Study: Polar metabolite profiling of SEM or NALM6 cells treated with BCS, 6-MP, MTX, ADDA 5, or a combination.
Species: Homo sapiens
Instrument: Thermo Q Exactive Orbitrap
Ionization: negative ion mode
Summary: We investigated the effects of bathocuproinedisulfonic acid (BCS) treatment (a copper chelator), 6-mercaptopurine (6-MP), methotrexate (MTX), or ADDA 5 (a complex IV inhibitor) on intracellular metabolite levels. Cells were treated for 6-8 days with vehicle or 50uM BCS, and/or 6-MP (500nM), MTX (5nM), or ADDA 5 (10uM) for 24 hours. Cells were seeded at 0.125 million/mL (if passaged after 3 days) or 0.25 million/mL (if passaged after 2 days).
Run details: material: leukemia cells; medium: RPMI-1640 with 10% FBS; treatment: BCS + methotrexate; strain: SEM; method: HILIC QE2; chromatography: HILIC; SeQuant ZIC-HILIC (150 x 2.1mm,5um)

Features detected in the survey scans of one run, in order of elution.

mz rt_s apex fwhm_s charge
131.084 882 1.4e6 23 -
195.087 882 3.5e5 27 1
178.061 882 3.3e5 27 -
183.114 884 1.1e6 23 -
138.095 885 3.8e5 24 -
116.930 893 5.4e5 55 -
194.907 893 2.9e5 57 -
213.983 896 1.1e6 35 1
519.050 898 4.0e5 17 1
229.977 902 2.3e5 120 -
254.982 904 3.7e5 15 1
185.988 904 2.1e5 121 -
166.056 930 1.7e5 386 -
141.021 931 1.8e5 17 -
254.982 933 2.0e5 11 1
390.032 947 1.8e5 17 -
214.000 948 1.2e6 146 1
378.989 948 1.1e6 14 1
170.011 948 6.3e5 148 -
432.943 953 2.3e5 17 -
366.971 953 2.6e5 19 1
322.981 953 2.5e5 18 1
168.985 953 2.1e5 19 -
426.955 954 2.6e5 7 1
94.981 955 2.2e6 81 -
413.959 956 2.3e5 18 1
135.031 959 7.3e5 53 -
96.960 970 4.7e5 101 -
335.008 970 3.1e5 23 -
127.005 970 2.9e5 42 -
141.003 972 2.4e5 19 -
444.948 972 1.6e5 23 1
128.037 973 5.0e5 31 -
129.021 975 5.6e5 164 -
80.965 990 5.3e5 19 -
363.978 995 9.2e5 18 1
127.005 1010 2.5e5 40 -
80.965 1020 5.4e5 53 -
118.944 1024 2.9e5 210 -
94.981 1026 2.0e6 42 -
154.949 1042 1.8e5 157 -
172.959 1043 2.5e5 157 -
111.010 1045 3.5e5 17 -
94.981 1057 1.9e6 12 -
96.960 1060 3.3e5 43 -
94.993 1082 1.9e5 51 -
180.959 1086 1.5e5 136 -
158.936 1088 1.6e5 203 -
224.907 1088 1.5e5 77 -
94.981 1105 2.1e6 42 -
127.005 1105 2.3e5 37 -
80.012 1106 6.9e5 6 -
128.037 1106 4.8e5 35 -
75.009 1106 2.8e5 63 -
128.000 1106 2.0e5 68 -
365.993 1108 2.3e5 21 -
228.917 1114 2.0e5 8 -
140.935 1115 2.5e5 10 -
162.954 1117 8.6e5 9 -
226.019 1117 4.2e5 10 -
122.974 1117 2.4e5 10 -
180.927 1118 1.2e6 33 -
394.852 1118 3.8e5 20 -
124.973 1118 3.5e5 38 -
188.931 1118 2.9e5 9 -
79.865 1118 2.5e5 9 -
103.413 1118 1.9e5 16 -
349.390 1118 1.5e5 7 -
246.898 1119 1.3e6 29 -
696.773 1119 3.9e5 21 -
564.792 1119 1.9e5 16 -
80.012 1120 1.9e6 35 -
286.891 1120 1.4e6 28 -
162.968 1120 1.0e6 32 -
392.855 1120 9.1e5 26 -
400.896 1120 6.5e5 25 -
220.919 1120 5.9e5 26 -
123.972 1120 5.6e5 32 -
190.944 1120 5.0e5 33 -
163.015 1120 5.0e5 13 -
458.827 1120 4.8e5 26 -
288.888 1120 4.5e5 25 -
580.313 1120 4.5e5 19 -
931.195 1120 4.1e5 17 -
294.918 1120 3.4e5 26 -
420.864 1120 3.3e5 10 -
732.428 1120 2.5e5 7 -
506.871 1120 1.7e5 4 -
401.076 1120 1.5e5 7 -
334.923 1120 1.5e5 5 -
228.944 1121 7.5e5 30 -
334.917 1121 5.2e5 26 -
334.735 1121 2.0e5 14 -
440.836 1121 1.5e5 14 -
547.828 1121 1.0e6 23 1
931.697 1121 1.0e6 16 1
228.942 1121 6.4e5 9 -
400.890 1121 5.6e5 23 -
895.372 1121 5.2e5 7 -
686.780 1121 5.0e5 5 -
